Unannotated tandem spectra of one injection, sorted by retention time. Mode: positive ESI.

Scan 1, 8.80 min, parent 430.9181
	141.162:15
	158.961:12
	159.115:13
	226.949:100
	294.928:24
	387.317:16
	428.283:11
	428.461:9
	429.269:12
	429.368:9

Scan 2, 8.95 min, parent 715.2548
	142.936:31
	164.917:100
	232.912:40
	300.896:66
	580.259:27
	647.263:47
	648.258:42
	678.958:38
	708.992:25
	713.264:26

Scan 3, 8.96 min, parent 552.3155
	142.938:60
	325.835:7
	511.284:100
	512.281:18
	513.280:12
	514.301:16
	529.290:13
	530.282:7
	550.424:6
	550.459:8

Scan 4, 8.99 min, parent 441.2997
	129.092:31
	226.951:24
	271.310:23
	277.104:21
	371.178:21
	408.379:20
	438.505:100
	439.506:22
	439.532:40
	441.295:88

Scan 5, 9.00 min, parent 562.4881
	123.118:55
	226.940:64
	264.259:53
	294.921:57
	362.928:82
	367.410:53
	493.400:57
	498.891:57
	524.376:71
	562.482:100

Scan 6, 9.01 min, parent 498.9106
	125.065:15
	138.139:14
	158.965:11
	226.949:100
	227.943:11
	259.842:11
	362.922:36
	430.920:13
	497.301:16
	497.341:14

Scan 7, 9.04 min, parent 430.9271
	158.962:8
	226.951:100
	296.102:8
	298.058:7
	320.864:9
	360.315:7
	362.929:10
	404.327:8
	428.313:9
	429.356:7

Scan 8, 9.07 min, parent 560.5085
	140.080:20
	177.161:14
	275.231:11
	422.870:20
	493.280:11
	556.121:16
	557.463:21
	557.508:19
	558.442:11
	560.501:100

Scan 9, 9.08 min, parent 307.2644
	111.952:6
	113.968:35
	251.307:35
	303.926:25
	305.176:69
	305.211:38
	307.261:100

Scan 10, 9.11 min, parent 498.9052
	100.961:9
	132.981:9
	158.959:18
	226.949:100
	362.927:32
	466.369:14
	496.224:15
	496.334:14
	497.261:11
	497.359:11

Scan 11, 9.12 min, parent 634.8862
	158.961:33
	226.949:97
	362.925:79
	363.934:31
	430.912:100
	432.973:29
	498.897:37
	589.416:32
	609.414:32
	631.446:29

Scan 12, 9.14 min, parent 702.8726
	108.009:31
	109.113:29
	158.960:44
	226.949:72
	430.912:100
	498.894:48
	566.896:43
	634.882:52
	677.097:33
	702.879:41

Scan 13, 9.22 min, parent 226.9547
	103.910:8
	121.022:30
	158.962:100
	160.965:19
	171.138:23
	182.076:25

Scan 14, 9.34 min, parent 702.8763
	158.962:48
	226.950:63
	244.888:18
	362.928:36
	430.911:100
	430.961:20
	434.003:19
	498.888:40
	566.886:37
	640.451:20

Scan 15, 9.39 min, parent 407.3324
	151.116:83
	217.946:100
	226.949:62
	240.964:90
	270.975:100
	271.966:85
	294.928:56
	390.295:79

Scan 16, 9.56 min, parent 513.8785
	142.943:79
	150.090:70
	243.933:46
	331.202:52
	362.933:91
	378.912:82
	380.922:100
	460.418:75
	471.343:64
	511.300:70

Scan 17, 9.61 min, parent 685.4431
	303.227:16
	362.930:17
	574.826:20
	663.092:16
	667.456:20
	672.035:19
	682.409:16
	683.460:17
	683.582:23
	685.439:100

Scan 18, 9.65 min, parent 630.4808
	158.965:45
	226.952:37
	362.926:33
	430.915:75
	562.487:100
	563.483:68
	564.495:26
	566.895:27
	628.438:40
	628.595:29

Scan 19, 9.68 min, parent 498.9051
	104.102:12
	226.950:100
	227.956:10
	228.951:10
	277.137:11
	294.967:14
	362.926:30
	364.928:10
	430.916:16
	497.309:12

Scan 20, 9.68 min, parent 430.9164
	90.975:12
	105.060:11
	142.086:10
	184.900:8
	217.254:8
	226.951:100
	294.942:14
	362.829:9
	429.183:8
	429.332:15

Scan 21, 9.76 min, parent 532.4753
	158.961:55
	226.948:100
	227.948:56
	241.213:40
	243.938:39
	351.039:42
	463.203:40
	529.496:79
	530.284:47
	530.660:45

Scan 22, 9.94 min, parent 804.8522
	158.965:27
	226.950:100
	362.925:26
	391.156:15
	407.164:18
	430.912:20
	498.885:17
	566.888:42
	634.892:22
	802.576:15

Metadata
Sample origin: Homo sapiens
Instrument: maXis
Preparation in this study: Skin swabs extracted in 50% ethanol, analysed by LC-MS/MS on a Bruker maXis qTOF.
Material: facial skin swab
Time: day 3
Study: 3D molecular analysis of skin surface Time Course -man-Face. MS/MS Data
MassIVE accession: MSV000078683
